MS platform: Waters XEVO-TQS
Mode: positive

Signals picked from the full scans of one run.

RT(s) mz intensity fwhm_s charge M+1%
85 458.623 1.3e8 212 - -
89 513.993 1.3e8 212 - -
89 458.687 1.3e8 76 - -
89 457.791 9.5e7 73 - -
89 459.071 9.4e7 73 - -
89 459.583 8.2e7 73 - -
92 513.865 1.2e8 76 - -
95 331.619 7.3e7 76 - -
95 498.311 2.8e7 25 - -
98 451.838 1.3e8 35 - -
98 451.902 1.3e8 35 - -
98 451.966 1.3e8 35 - -
98 452.030 1.3e8 35 - -
98 452.094 1.3e8 35 - -
98 452.158 1.3e8 38 - -
98 452.222 1.3e8 35 - -
98 452.350 1.3e8 35 - -
98 480.323 1.1e8 9 - -
98 480.131 1.1e8 9 - -
98 480.259 1.0e8 9 - -
98 479.939 1.0e8 9 - -
98 480.195 1.0e8 13 - -
98 480.387 9.4e7 13 - -
98 479.875 9.3e7 9 - -
98 480.451 9.1e7 9 - -
98 479.811 8.8e7 9 - -
98 479.747 8.1e7 13 - -
98 480.515 6.9e7 16 - -
98 479.683 6.1e7 16 - -
98 480.579 5.5e7 16 - -
98 513.737 3.4e7 63 - -
101 453.630 1.3e8 19 - -
101 453.694 1.3e8 25 - -
101 453.758 1.3e8 28 - -
101 453.822 1.3e8 35 - -
101 454.398 1.3e8 35 - -
101 454.462 1.3e8 32 - -
101 454.526 1.3e8 25 - -
101 454.590 1.3e8 19 - -
101 454.654 1.3e8 13 - -
101 454.718 1.3e8 9 - -
101 455.166 1.3e8 9 - -
101 454.782 1.2e8 9 - -
101 455.038 1.2e8 9 - -
101 455.294 1.2e8 9 - -
101 455.102 1.2e8 9 - -
101 455.230 1.2e8 9 - -
101 454.910 1.2e8 9 - -
101 454.846 1.2e8 9 - -
101 454.974 1.1e8 9 - -
101 455.358 1.1e8 9 - -
101 476.099 1.1e8 13 - -
101 476.162 1.1e8 13 - -
101 476.034 1.1e8 13 - -
101 476.227 1.1e8 16 - -
101 475.906 1.1e8 13 - -
101 475.971 1.1e8 16 - -
101 476.291 1.0e8 16 - -
101 475.778 9.9e7 13 - -
101 455.423 9.8e7 13 - -
101 475.842 9.6e7 13 - -
101 476.355 9.4e7 13 - -
101 455.487 8.6e7 13 - -
101 476.419 8.5e7 13 - -
101 475.714 8.3e7 13 - -
101 476.483 7.2e7 13 - -
101 475.650 6.9e7 16 - -
101 455.551 6.6e7 16 - -
101 475.586 5.0e7 13 - -
101 476.547 4.9e7 16 - -
101 498.055 3.4e7 32 - -
101 498.247 3.3e7 25 - -
101 498.183 3.0e7 32 - -
104 452.414 1.3e8 35 - -
104 452.478 1.3e8 32 - -
104 452.542 1.3e8 25 - -
104 452.606 1.3e8 16 - -
104 452.734 1.3e8 9 - -
104 452.798 1.3e8 13 - -
104 452.990 1.3e8 13 - -
104 453.054 1.3e8 13 - -
104 451.774 1.3e8 35 - -
104 451.582 1.3e8 9 - -
104 451.646 1.3e8 25 - -
104 451.710 1.3e8 35 - -
104 474.242 1.3e8 13 - -
104 474.114 1.3e8 9 - -
104 474.178 1.3e8 9 - -
104 473.922 1.3e8 9 - -
117 761.131 2.3e7 54 - -
120 757.995 7.4e7 51 - -
120 758.123 7.2e7 51 - -
120 757.675 7.1e7 54 - -
120 758.443 6.0e7 51 - -
120 758.315 5.9e7 51 - -
120 758.955 5.9e7 54 - -
120 758.699 5.6e7 51 - -
120 758.507 5.5e7 57 - -
120 757.419 4.4e7 51 - -
120 760.363 3.6e7 51 - -
120 760.939 2.8e7 47 - -
120 760.619 2.7e7 54 - -
120 760.555 2.7e7 51 - -
120 760.747 2.6e7 54 - -
120 760.683 2.5e7 51 - -
120 761.003 2.5e7 51 - -
123 758.059 7.4e7 51 - -
123 757.867 7.4e7 51 - -
123 757.931 7.3e7 51 - -
123 757.739 7.2e7 54 - -
123 758.187 6.5e7 57 - -
123 757.547 6.0e7 54 - -
123 758.571 5.9e7 51 - -
123 757.483 5.8e7 47 - -
123 759.339 5.0e7 51 - -
123 759.211 4.9e7 54 - -
123 759.531 4.6e7 60 - -
123 760.299 3.8e7 63 - -
123 760.427 3.2e7 51 - -
123 760.811 2.6e7 51 - -
127 757.803 7.5e7 51 - -
127 757.611 6.5e7 54 - -
152 514.442 1.3e8 370 - -
152 514.506 1.3e8 358 - -
152 514.377 1.3e8 380 - -
152 514.185 1.3e8 361 - -
152 514.313 1.3e8 380 - -
183 140.137 3.7e7 47 - -
183 140.201 3.3e7 47 - -
183 140.265 2.4e7 47 - -
187 140.009 3.9e7 44 - -
187 139.881 3.9e7 44 - -
187 139.945 3.5e7 47 - -
187 139.817 3.4e7 44 - -
187 140.073 3.3e7 47 - -
187 139.689 3.1e7 47 - -
187 139.753 3.0e7 44 - -
187 139.625 2.6e7 41 - -
196 458.303 1.3e8 212 - -
196 831.922 6.1e7 25 - -
196 832.242 4.9e7 25 - -
196 831.538 4.6e7 28 - -
196 833.074 4.5e7 25 - -
196 832.690 4.5e7 28 - -
196 833.010 4.4e7 32 - -
196 832.882 4.4e7 28 - -
196 832.946 4.3e7 28 - -
196 833.394 4.2e7 25 - -
196 833.906 4.0e7 25 - -
196 834.226 4.0e7 25 - -
196 833.650 4.0e7 25 - -
196 831.474 3.9e7 25 - -
196 834.034 3.7e7 25 - -
196 834.098 3.7e7 25 - -
196 834.610 2.7e7 25 - -
196 834.546 2.6e7 28 - -
196 834.418 2.5e7 32 - -
199 458.431 1.3e8 212 - -
199 683.874 7.6e7 25 - -
199 684.066 7.3e7 25 - -
199 758.251 6.2e7 25 - -
199 683.554 6.0e7 28 - -
199 684.322 5.9e7 28 - -
199 758.379 5.8e7 25 - -
199 831.794 5.7e7 25 - -
199 831.986 5.6e7 25 - -
199 831.858 5.6e7 25 - -
199 684.706 5.4e7 28 - -
199 684.899 5.4e7 25 - -
199 683.490 5.3e7 28 - -
199 831.730 5.2e7 25 - -
199 832.050 5.2e7 28 - -
199 832.370 4.9e7 28 - -
199 832.178 4.8e7 25 - -
199 831.666 4.8e7 32 - -
199 832.434 4.7e7 28 - -
199 832.818 4.6e7 25 - -
199 832.498 4.6e7 25 - -
199 832.754 4.5e7 25 - -
199 610.009 4.4e7 25 - -
199 832.562 4.3e7 28 - -
199 831.602 4.3e7 32 - -
199 609.881 4.2e7 28 - -
199 833.330 4.0e7 25 - -
199 833.138 4.0e7 25 - -
199 833.522 4.0e7 25 - -
199 610.073 3.9e7 25 - -
199 833.458 3.8e7 25 - -
199 833.778 3.8e7 25 - -
199 833.202 3.8e7 28 - -
199 833.714 3.8e7 25 - -
199 833.586 3.6e7 25 - -
199 833.970 3.6e7 25 - -
199 833.266 3.5e7 28 - -
199 610.265 3.5e7 25 - -
199 833.842 3.4e7 25 - -
199 831.410 3.2e7 25 - -
199 610.329 3.1e7 25 - -
199 834.162 3.1e7 25 - -
199 757.355 2.9e7 28 - -
199 686.371 2.9e7 32 - -
199 761.067 2.8e7 32 - -
199 610.521 2.7e7 22 - -
199 609.497 2.7e7 28 - -
199 834.290 2.7e7 38 - -
199 834.354 2.6e7 44 - -
199 760.875 2.6e7 35 - -
199 611.161 2.4e7 22 - -
199 610.585 2.4e7 25 - -
199 686.499 2.3e7 35 - -
199 610.649 2.2e7 22 - -
199 611.801 2.2e7 22 - -
199 609.433 2.2e7 22 - -
202 685.155 4.6e7 25 - -
202 609.945 4.0e7 25 - -
202 610.137 3.9e7 25 - -
202 609.817 3.9e7 25 - -
202 609.753 3.8e7 25 - -
202 609.689 3.5e7 28 - -
202 610.201 3.4e7 28 - -
202 609.625 3.4e7 28 - -
202 609.561 3.4e7 25 - -
202 760.491 2.8e7 28 - -
202 610.393 2.8e7 25 - -
202 683.362 2.7e7 28 - -
202 686.435 2.6e7 32 - -
202 610.841 2.4e7 22 - -
202 610.457 2.3e7 25 - -
202 610.969 2.2e7 25 - -
206 610.777 2.4e7 32 - -
206 611.097 2.4e7 22 - -
234 181.111 2.3e7 47 - -
240 334.756 3.8e7 16 - -
240 334.820 3.8e7 28 - -
240 415.094 2.5e7 25 - -
250 140.073 4.2e7 38 - -
250 140.009 3.9e7 38 - -
250 139.945 3.8e7 38 - -
250 140.137 3.7e7 41 - -
250 140.201 3.6e7 41 - -
250 139.817 3.4e7 41 - -
250 139.753 3.2e7 41 - -
250 139.689 3.2e7 38 - -
250 139.625 3.1e7 38 - -
250 181.047 2.3e7 44 - -
253 139.881 4.1e7 41 - -
253 180.983 2.3e7 44 - -
259 140.265 2.8e7 38 - -
272 268.562 1.3e8 22 - -
272 105.116 1.3e8 13 - -
272 104.732 1.3e8 13 - -
272 104.796 1.3e8 13 - -
272 515.658 1.3e8 16 - -
272 350.760 1.3e8 13 - -
272 105.244 1.3e8 13 - -
272 269.842 1.3e8 9 - -
272 515.722 1.3e8 16 - -
272 269.778 1.3e8 9 - -
272 351.016 1.3e8 13 - -
272 351.080 1.3e8 13 - -
272 515.786 1.3e8 16 - -
272 104.668 1.3e8 13 - -
272 350.695 1.3e8 13 - -
272 515.978 1.3e8 9 - -
272 515.914 1.3e8 9 - -
272 187.385 1.3e8 9 - -
272 515.850 1.3e8 13 - -
272 270.098 1.3e8 9 - -
272 350.631 1.3e8 13 - -
272 269.906 1.3e8 9 - -
272 269.970 1.3e8 9 - -
272 270.034 1.3e8 9 - -
272 269.714 1.3e8 9 - -
272 351.144 1.2e8 13 - -
272 516.042 1.2e8 9 - -
272 270.162 1.2e8 9 - -
272 269.586 1.2e8 9 - -
272 186.489 1.2e8 13 - -
272 269.650 1.2e8 9 - -
272 516.106 1.2e8 9 - -
272 350.567 1.2e8 13 - -
272 104.604 1.1e8 13 - -
272 105.308 1.1e8 13 - -
272 270.226 1.1e8 9 - -
272 516.170 1.1e8 9 - -
272 351.208 1.1e8 13 - -
272 760.107 1.0e8 9 - -
272 516.234 8.4e7 9 - -
272 104.540 7.2e7 13 - -
272 516.298 6.9e7 16 - -
272 760.043 5.5e7 16 - -
272 516.362 5.4e7 16 - -
272 516.426 4.3e7 16 - -
272 516.554 4.2e7 19 - -
272 516.490 4.1e7 16 - -
272 516.618 3.7e7 22 - -
275 515.210 1.3e8 19 - -
275 515.274 1.3e8 19 - -
275 515.338 1.3e8 19 - -
275 515.402 1.3e8 16 - -
275 515.466 1.3e8 16 - -
275 515.530 1.3e8 16 - -
275 515.594 1.3e8 16 - -
275 515.146 1.3e8 19 - -
275 515.082 1.3e8 16 - -
275 514.377 1.3e8 380 - -
275 514.442 1.3e8 370 - -
275 514.506 1.3e8 358 - -
275 514.569 1.3e8 358 - -
275 514.634 1.3e8 307 - -
275 514.698 1.3e8 187 - -
275 268.498 1.3e8 19 - -
275 514.762 1.3e8 22 - -
275 268.434 1.3e8 19 - -
275 514.826 1.3e8 19 - -
275 514.890 1.3e8 19 - -
275 514.954 1.3e8 19 - -
275 515.018 1.3e8 19 - -
275 187.321 1.3e8 13 - -
275 187.257 1.3e8 13 - -
275 187.193 1.3e8 13 - -
275 187.129 1.3e8 16 - -
275 187.065 1.3e8 16 - -
275 187.001 1.3e8 16 - -
275 186.937 1.3e8 16 - -
275 186.873 1.3e8 16 - -
275 186.809 1.3e8 16 - -
275 186.745 1.3e8 13 - -
275 186.681 1.3e8 13 - -
275 186.617 1.3e8 13 - -
275 186.553 1.3e8 13 - -
275 432.378 1.3e8 13 - -
275 432.442 1.3e8 13 - -
275 432.506 1.3e8 13 - -
275 432.570 1.3e8 13 - -
275 432.634 1.3e8 13 - -
275 432.698 1.3e8 13 - -
275 432.762 1.3e8 13 - -
275 432.826 1.3e8 13 - -
275 432.890 1.3e8 13 - -
275 432.954 1.3e8 13 - -
275 433.018 1.3e8 13 - -
275 433.082 1.3e8 13 - -
275 433.146 1.3e8 13 - -
275 433.210 1.3e8 13 - -
275 433.274 1.3e8 13 - -
275 269.458 1.3e8 13 - -
275 269.394 1.3e8 13 - -
275 269.330 1.3e8 16 - -
275 269.266 1.3e8 16 - -
275 514.313 1.3e8 380 - -
275 350.888 1.3e8 13 - -
275 760.683 1.3e8 16 - -
275 104.988 1.3e8 13 - -
275 105.052 1.3e8 13 - -
275 760.811 1.3e8 16 - -
275 760.875 1.3e8 16 - -
275 105.180 1.3e8 13 - -
275 760.619 1.3e8 16 - -
275 104.924 1.3e8 13 - -
275 104.860 1.3e8 13 - -
275 760.235 1.3e8 13 - -
275 760.299 1.3e8 16 - -
275 760.363 1.3e8 16 - -
275 760.427 1.3e8 16 - -
275 760.491 1.3e8 16 - -
275 760.555 1.3e8 16 - -
275 760.171 1.3e8 13 - -
275 761.195 1.3e8 13 - -
275 761.003 1.3e8 16 - -
275 760.939 1.3e8 13 - -
275 350.824 1.3e8 13 - -
275 269.522 1.3e8 13 - -
275 350.952 1.3e8 13 - -
275 268.370 9.3e7 16 - -
278 128.741 7.4e7 22 - -
278 538.702 6.2e7 13 - -
278 538.894 6.1e7 13 - -
278 538.766 6.0e7 13 - -
278 538.830 6.0e7 13 - -
278 128.613 5.9e7 25 - -
278 538.638 5.9e7 13 - -
278 293.017 5.7e7 16 - -
278 292.825 5.7e7 16 - -
278 292.953 5.7e7 16 - -
278 539.022 5.6e7 13 - -
278 538.958 5.6e7 16 - -
278 292.697 5.5e7 16 - -
278 293.081 5.4e7 16 - -
278 292.761 5.3e7 16 - -
278 292.889 5.1e7 16 - -
278 292.633 5.0e7 16 - -
278 538.574 5.0e7 13 - -
278 293.145 4.9e7 16 - -
278 538.510 4.8e7 13 - -
278 539.086 4.7e7 16 - -
278 538.446 4.6e7 13 - -
278 292.569 4.5e7 16 - -
278 292.505 3.9e7 16 - -
278 293.209 3.8e7 16 - -
